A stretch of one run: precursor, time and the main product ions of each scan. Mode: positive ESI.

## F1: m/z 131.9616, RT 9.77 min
    (89.9368,4)
    (103.9502,10)
    (107.9425,8)
    (111.9410,5)
    (113.9648,7)
    (121.9670,100)
    (123.9633,6)
    (131.9604,36)

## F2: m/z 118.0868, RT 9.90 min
    (76.9327,7)
    (92.9980,13)
    (94.9461,7)
    (118.0876,100)

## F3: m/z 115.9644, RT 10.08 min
    (74.9386,18)
    (74.9900,39)
    (82.9949,15)
    (91.9991,100)
    (92.9470,32)
    (93.0002,62)
    (101.0059,18)
    (105.0098,19)
    (115.9609,57)

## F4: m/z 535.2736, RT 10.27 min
    (169.0716,4)
    (236.0601,3)
    (265.0923,3)
    (359.9328,3)
    (361.9108,4)
    (372.2055,4)
    (378.2089,3)
    (420.2314,3)
    (421.2540,3)
    (434.2100,3)
    (434.2499,3)
    (439.7859,3)
    (447.2210,7)
    (448.2273,3)
    (463.2226,3)
    (473.8081,3)
    (494.2177,3)
    (506.2267,3)
    (508.2812,8)
    (531.8580,3)
    (533.3277,3)
    (535.2708,100)

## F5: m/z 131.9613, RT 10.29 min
    (103.9463,7)
    (107.9413,4)
    (119.9443,5)
    (121.9650,100)
    (131.9621,42)

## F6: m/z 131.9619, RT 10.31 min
    (98.9419,2)
    (107.9426,5)
    (121.9661,100)
    (123.9637,2)
    (131.9617,19)

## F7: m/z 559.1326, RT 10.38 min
    (246.0050,11)
    (259.9044,8)
    (267.1222,7)
    (287.0069,7)
    (299.0607,6)
    (300.0611,7)
    (341.1262,8)
    (357.0621,4)
    (373.0912,10)
    (424.7078,7)
    (445.7319,5)
    (519.9126,9)
    (538.7428,8)
    (559.1346,100)

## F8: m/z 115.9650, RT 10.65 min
    (74.9369,13)
    (82.9943,15)
    (91.9993,47)
    (92.9500,23)
    (92.9993,100)
    (101.0045,19)
    (102.0058,26)
    (104.0085,20)
    (105.0032,12)
    (105.9466,8)
    (106.9499,14)
    (115.9640,33)

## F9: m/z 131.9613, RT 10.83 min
    (80.9312,2)
    (103.9463,2)
    (107.9424,2)
    (121.9657,100)
    (122.9684,2)
    (123.9640,4)
    (131.9628,41)

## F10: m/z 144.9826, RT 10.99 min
    (121.9666,100)
    (122.9691,2)
    (123.9638,8)
    (131.9624,34)
    (133.9594,4)
    (144.9829,56)

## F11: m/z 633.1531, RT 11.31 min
    (181.0886,4)
    (223.0714,4)
    (225.0502,5)
    (250.8920,5)
    (251.0989,4)
    (266.9969,4)
    (278.0046,4)
    (285.0207,5)
    (301.1258,5)
    (304.0045,6)
    (307.8743,4)
    (342.1144,8)
    (350.1238,6)
    (355.0690,5)
    (357.0777,5)
    (371.1033,4)
    (373.1108,4)
    (391.1783,4)
    (424.7578,5)
    (446.1321,5)
    (447.1326,4)
    (633.1583,100)

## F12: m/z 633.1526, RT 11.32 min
    (134.0081,3)
    (150.0434,5)
    (223.0703,4)
    (266.9974,5)
    (282.0511,6)
    (282.9812,7)
    (285.9013,5)
    (299.0817,8)
    (302.0590,8)
    (342.2519,7)
    (343.0172,6)
    (354.7983,5)
    (368.1103,4)
    (373.1010,13)
    (383.8043,3)
    (421.9129,9)
    (589.8276,5)
    (630.0469,3)
    (631.4392,4)
    (633.1542,100)

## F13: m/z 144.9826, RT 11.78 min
    (121.9662,100)
    (123.9650,11)
    (131.9621,40)
    (133.9600,3)
    (144.9828,52)

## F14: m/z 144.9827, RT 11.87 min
    (121.9664,100)
    (123.9639,7)
    (131.9624,38)
    (133.9599,3)
    (144.9828,57)

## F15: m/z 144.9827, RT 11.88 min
    (121.9665,100)
    (123.9643,9)
    (131.9621,28)
    (133.9597,3)
    (144.9830,65)

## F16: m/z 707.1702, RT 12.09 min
    (173.9851,4)
    (217.9600,4)
    (223.0654,3)
    (225.0500,2)
    (274.0991,2)
    (283.0512,2)
    (295.2177,2)
    (317.8765,2)
    (338.3997,3)
    (344.7613,3)
    (355.0540,2)
    (357.0663,2)
    (358.0733,2)
    (371.0981,2)
    (398.0051,2)
    (426.9146,2)
    (428.8428,2)
    (430.7757,3)
    (447.1191,3)
    (448.1446,4)
    (459.8840,3)
    (707.1655,100)

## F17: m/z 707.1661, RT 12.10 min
    (150.0448,2)
    (207.0301,2)
    (223.0544,2)
    (225.0464,2)
    (249.8764,2)
    (281.0690,3)
    (285.9977,2)
    (297.1036,2)
    (299.0804,2)
    (357.0586,2)
    (371.1070,3)
    (372.1084,3)
    (373.0978,2)
    (374.8716,2)
    (375.0963,2)
    (446.1251,4)
    (579.8351,2)
    (659.9269,2)
    (667.8734,2)
    (704.5658,2)
    (705.4816,2)
    (707.1690,100)

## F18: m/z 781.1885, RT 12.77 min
    (173.9942,2)
    (210.9224,2)
    (267.0038,2)
    (287.0100,3)
    (299.0080,3)
    (299.0794,4)
    (300.0755,3)
    (301.0540,3)
    (355.0699,5)
    (371.1007,5)
    (373.1010,2)
    (374.0970,4)
    (390.1176,2)
    (445.1281,3)
    (446.1200,3)
    (447.1431,2)
    (503.1261,2)
    (505.1177,2)
    (521.1435,2)
    (748.3568,2)
    (779.5219,2)
    (781.1918,100)

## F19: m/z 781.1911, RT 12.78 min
    (173.9888,3)
    (223.0588,2)
    (268.9954,3)
    (283.0369,2)
    (299.0733,6)
    (301.0593,3)
    (301.0803,2)
    (321.2521,2)
    (341.0198,2)
    (357.0737,4)
    (358.0711,4)
    (371.0993,4)
    (372.1008,4)
    (373.0966,3)
    (429.0879,5)
    (430.0729,2)
    (445.1238,2)
    (446.1103,2)
    (447.1219,5)
    (623.8054,2)
    (779.4993,3)
    (781.1906,100)

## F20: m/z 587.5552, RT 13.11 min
    (185.0905,1)
    (188.9324,1)
    (190.9128,1)
    (269.1473,2)
    (280.1185,1)
    (285.1357,1)
    (293.1057,1)
    (310.3129,3)
    (358.8166,1)
    (367.8724,1)
    (410.9644,1)
    (514.9263,1)
    (533.3312,1)
    (536.9241,1)
    (537.5266,1)
    (551.4402,1)
    (565.5707,4)
    (566.5790,1)
    (583.4314,1)
    (583.8607,2)
    (585.9447,1)
    (587.5503,100)

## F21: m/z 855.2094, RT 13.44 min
    (82.0258,10)
    (87.9777,9)
    (167.0556,10)
    (193.0845,10)
    (194.0217,13)
    (223.0663,17)
    (223.0991,13)
    (225.0421,23)
    (281.0530,12)
    (285.1438,11)
    (299.0649,10)
    (300.0656,15)
    (301.0568,9)
    (355.0657,20)
    (357.0696,13)
    (358.0756,13)
    (371.1011,20)
    (373.0930,20)
    (445.1201,15)
    (446.1212,16)
    (471.1506,14)
    (855.2140,100)

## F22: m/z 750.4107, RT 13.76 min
    (135.0823,5)
    (181.0928,4)
    (257.8626,4)
    (299.0248,4)
    (331.1460,5)
    (345.1019,4)
    (355.0374,3)
    (447.1508,5)
    (471.1624,4)
    (473.1487,5)
    (489.1731,3)
    (518.1542,5)
    (654.3346,4)
    (678.3146,3)
    (693.3531,18)
    (694.3383,8)
    (695.3565,10)
    (696.3677,4)
    (709.3785,100)
    (710.3974,18)
    (711.3756,36)
    (712.3737,9)

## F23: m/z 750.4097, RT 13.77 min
    (159.1199,4)
    (251.1291,3)
    (271.0758,4)
    (273.0781,3)
    (315.0610,3)
    (333.0646,4)
    (407.1811,3)
    (631.4446,4)
    (637.2809,3)
    (653.3397,3)
    (677.3433,4)
    (693.3458,23)
    (693.4056,5)
    (694.3479,4)
    (695.3486,9)
    (696.4693,3)
    (709.3822,100)
    (709.4780,3)
    (710.3897,45)
    (711.3856,53)
    (712.3842,16)
    (714.6022,3)

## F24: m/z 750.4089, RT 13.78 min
    (173.1400,2)
    (175.1115,2)
    (219.0968,3)
    (331.1447,5)
    (333.0658,3)
    (471.1507,5)
    (637.2925,3)
    (653.3226,2)
    (693.3476,7)
    (694.3644,3)
    (695.3505,3)
    (709.3818,100)
    (709.4486,3)
    (710.3852,43)
    (711.3782,32)
    (712.3826,22)
    (713.3815,3)

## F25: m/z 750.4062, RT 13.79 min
    (219.0928,2)
    (387.2114,2)
    (471.1507,6)
    (487.1817,4)
    (505.1968,3)
    (693.3535,7)
    (694.3533,4)
    (695.3372,4)
    (709.3810,100)
    (710.3828,38)
    (711.3805,40)
    (712.3832,9)
    (713.3795,3)
    (750.4075,2)

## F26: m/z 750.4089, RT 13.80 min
    (219.1007,2)
    (331.1474,3)
    (387.2110,3)
    (505.1921,3)
    (521.2272,2)
    (637.2950,2)
    (693.3519,6)
    (694.3584,4)
    (695.3446,3)
    (709.3824,100)
    (710.3838,42)
    (711.2845,2)
    (711.3812,47)
    (712.3810,14)
    (713.3853,3)

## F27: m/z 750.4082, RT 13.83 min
    (219.0912,2)
    (315.0580,3)
    (331.1474,2)
    (471.1537,4)
    (487.1873,2)
    (693.3521,11)
    (694.3553,3)
    (695.3506,5)
    (709.3818,100)
    (710.3851,41)
    (711.3831,48)
    (712.3835,14)
    (713.3829,3)

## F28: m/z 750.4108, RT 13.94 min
    (123.9586,6)
    (173.9910,4)
    (219.0863,6)
    (269.0937,6)
    (271.0865,5)
    (309.1646,6)
    (393.1548,4)
    (472.1409,5)
    (487.1805,9)
    (501.1923,5)
    (531.5083,7)
    (631.4198,4)
    (693.3007,7)
    (693.3544,10)
    (694.3614,5)
    (695.3622,11)
    (709.3021,4)
    (709.3810,100)
    (710.3807,36)
    (711.3826,43)
    (712.3762,22)
    (750.4141,8)

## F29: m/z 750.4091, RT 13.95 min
    (176.1196,4)
    (219.0992,7)
    (222.1156,4)
    (356.9803,3)
    (387.2097,7)
    (403.1852,4)
    (403.3252,3)
    (423.8287,3)
    (431.1141,6)
    (447.1694,4)
    (505.2091,4)
    (655.3055,7)
    (693.3524,6)
    (694.3485,5)
    (695.3536,8)
    (709.3810,100)
    (710.3870,64)
    (711.3755,37)
    (712.3920,14)
    (713.3464,5)
    (713.3818,4)
    (747.5676,3)

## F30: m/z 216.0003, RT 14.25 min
    (87.9774,28)
    (130.9738,12)
    (173.9899,100)
    (185.1151,10)
    (191.9962,12)
    (193.9936,13)
    (215.9984,22)

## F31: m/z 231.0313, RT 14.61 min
    (148.9756,49)
    (149.0712,5)
    (149.9820,5)
    (150.9755,10)
    (157.9736,5)
    (158.9749,39)
    (160.9706,8)
    (160.9912,4)
    (162.9924,4)
    (165.0113,3)
    (166.0005,6)
    (171.9923,100)
    (173.0019,13)
    (173.9877,19)
    (181.9993,8)
    (190.0045,5)
    (191.0340,6)
    (192.9985,4)
    (203.0167,4)
    (206.0027,5)
    (211.9050,4)
    (231.0314,23)

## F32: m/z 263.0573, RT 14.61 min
    (121.9548,8)
    (131.9629,8)
    (144.9823,44)
    (145.9967,6)
    (146.9806,14)
    (150.9810,4)
    (179.0045,6)
    (181.0040,100)
    (182.9929,5)
    (190.9961,20)
    (192.9532,4)
    (192.9932,8)
    (193.0166,9)
    (204.0197,71)
    (205.0230,6)
    (206.0202,16)
    (222.0500,4)
    (238.8905,4)
    (243.0607,5)

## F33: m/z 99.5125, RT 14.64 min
    (74.9296,5)
    (78.9962,11)
    (83.9977,4)
    (88.0048,100)
    (89.0031,11)
    (94.9445,3)
    (97.0094,80)
    (97.1108,2)
    (98.0064,22)

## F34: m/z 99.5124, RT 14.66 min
    (74.9397,3)
    (78.9996,35)
    (79.9984,3)
    (87.0106,3)
    (88.0043,96)
    (89.0025,25)
    (89.0683,2)
    (90.0023,2)
    (92.9546,2)
    (96.9532,4)
    (97.0100,100)
    (98.0057,23)

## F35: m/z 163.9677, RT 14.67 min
    (78.9603,7)
    (83.9345,8)
    (117.9697,7)
    (119.9777,49)
    (121.9663,72)
    (122.9663,8)
    (123.9618,15)
    (124.9412,7)
    (129.9724,9)
    (131.9643,18)
    (135.9687,7)
    (140.9201,7)
    (140.9527,42)
    (142.9453,7)
    (145.9505,8)
    (146.0226,8)
    (152.9467,7)
    (153.9604,6)
    (158.9654,20)
    (159.9646,10)
    (160.9832,9)
    (163.9684,100)

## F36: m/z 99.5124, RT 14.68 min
    (78.9990,35)
    (79.9914,3)
    (83.9971,6)
    (87.0041,7)
    (88.0052,84)
    (89.0016,8)
    (92.0045,3)
    (92.9979,6)
    (96.9695,6)
    (97.0104,100)
    (98.0057,40)

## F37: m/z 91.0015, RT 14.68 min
    (78.9986,31)
    (79.9967,14)
    (83.9981,9)
    (86.9961,4)
    (88.0049,100)
    (89.0021,61)
    (90.9984,3)

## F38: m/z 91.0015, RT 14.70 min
    (78.9994,23)
    (79.9968,20)
    (85.0209,14)
    (88.0051,100)
    (89.0009,47)
    (91.0000,10)

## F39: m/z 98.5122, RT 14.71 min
    (77.9988,6)
    (78.9992,11)
    (81.9979,7)
    (86.0033,5)
    (87.0044,100)
    (87.9901,5)
    (88.0055,30)
    (89.9627,5)
    (93.0001,5)
    (96.0090,42)
    (96.9955,6)

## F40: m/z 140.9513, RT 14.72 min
    (89.9356,3)
    (90.9484,3)
    (96.9753,4)
    (98.8977,5)
    (98.9746,16)
    (99.9475,4)
    (100.8943,2)
    (100.9454,3)
    (107.9476,2)
    (109.9584,4)
    (113.9647,3)
    (116.9853,12)
    (117.9402,4)
    (118.9365,3)
    (122.0712,7)
    (123.9567,3)
    (126.9730,3)
    (128.9520,3)
    (131.9505,4)
    (131.9722,3)
    (138.9452,5)
    (140.9509,100)

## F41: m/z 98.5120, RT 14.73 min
    (74.9758,5)
    (77.9970,21)
    (78.9986,4)
    (86.0023,2)
    (87.0037,100)
    (88.0090,5)
    (88.0266,4)
    (89.0071,9)
    (90.9352,5)
    (95.0138,2)
    (96.0091,66)
    (97.0094,15)

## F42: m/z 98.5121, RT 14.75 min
    (77.9997,29)
    (79.0187,4)
    (82.9957,9)
    (86.0101,6)
    (87.0040,100)
    (88.0045,6)
    (88.0246,3)
    (89.9644,2)
    (90.0280,3)
    (92.9982,4)
    (96.0098,62)
    (96.9814,4)

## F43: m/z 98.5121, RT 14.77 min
    (78.0000,12)
    (81.9972,5)
    (82.9978,8)
    (86.0050,12)
    (87.0043,100)
    (88.0020,5)
    (95.0114,6)
    (96.0096,96)
    (97.0110,11)

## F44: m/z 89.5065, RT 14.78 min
    (76.0195,3)
    (77.9988,27)
    (86.0062,4)
    (87.0045,100)
    (88.0027,4)

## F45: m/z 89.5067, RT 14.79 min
    (77.0017,4)
    (77.9985,26)
    (78.9989,2)
    (86.0078,5)
    (87.0042,100)
    (88.0030,6)

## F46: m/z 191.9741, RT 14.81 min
    (102.9468,9)
    (105.9633,15)
    (107.9593,14)
    (123.9644,41)
    (133.9657,18)
    (143.9719,9)
    (145.9803,11)
    (146.9831,15)
    (149.9535,100)
    (151.9320,22)
    (151.9519,14)
    (152.9537,21)
    (154.9385,9)
    (161.0121,11)
    (167.9631,62)
    (168.9608,10)
    (169.0102,8)
    (169.9577,12)
    (169.9942,9)
    (170.9950,15)
    (176.9993,13)
    (187.9752,11)

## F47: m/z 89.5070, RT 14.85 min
    (77.0012,3)
    (77.9989,26)
    (82.9967,3)
    (86.0057,4)
    (87.0040,100)

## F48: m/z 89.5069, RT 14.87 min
    (77.9983,18)
    (82.9959,3)
    (86.0068,5)
    (87.0040,100)
    (88.0050,3)

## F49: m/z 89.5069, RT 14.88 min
    (77.9989,20)
    (86.0061,3)
    (87.0045,100)

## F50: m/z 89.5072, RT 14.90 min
    (77.9990,18)
    (82.9955,3)
    (86.0069,8)
    (87.0042,100)

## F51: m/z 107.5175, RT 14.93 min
    (77.0004,42)
    (79.0198,35)
    (80.9219,32)
    (86.0061,78)
    (87.0038,46)
    (89.9891,48)
    (90.9475,23)
    (95.0080,42)
    (96.0089,71)
    (97.0285,100)
    (97.9922,33)
    (105.0160,55)

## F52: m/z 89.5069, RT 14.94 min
    (77.9986,20)
    (82.9952,6)
    (86.0081,9)
    (87.0037,100)
    (88.0044,4)

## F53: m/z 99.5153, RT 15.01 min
    (77.9989,32)
    (78.9987,10)
    (79.0215,10)
    (82.9972,5)
    (86.0071,22)
    (87.0056,100)
    (88.0051,31)
    (89.0017,20)
    (90.9476,33)
    (90.9874,13)
    (96.0098,56)
    (97.0091,8)
    (98.0066,10)

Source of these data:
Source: Citrus sinensis
MS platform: maXis 4G
Study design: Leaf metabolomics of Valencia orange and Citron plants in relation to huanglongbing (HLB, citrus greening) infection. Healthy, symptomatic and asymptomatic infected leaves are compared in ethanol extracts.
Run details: material: leaf; strain: Valencia orange; extract: ethanol
Title: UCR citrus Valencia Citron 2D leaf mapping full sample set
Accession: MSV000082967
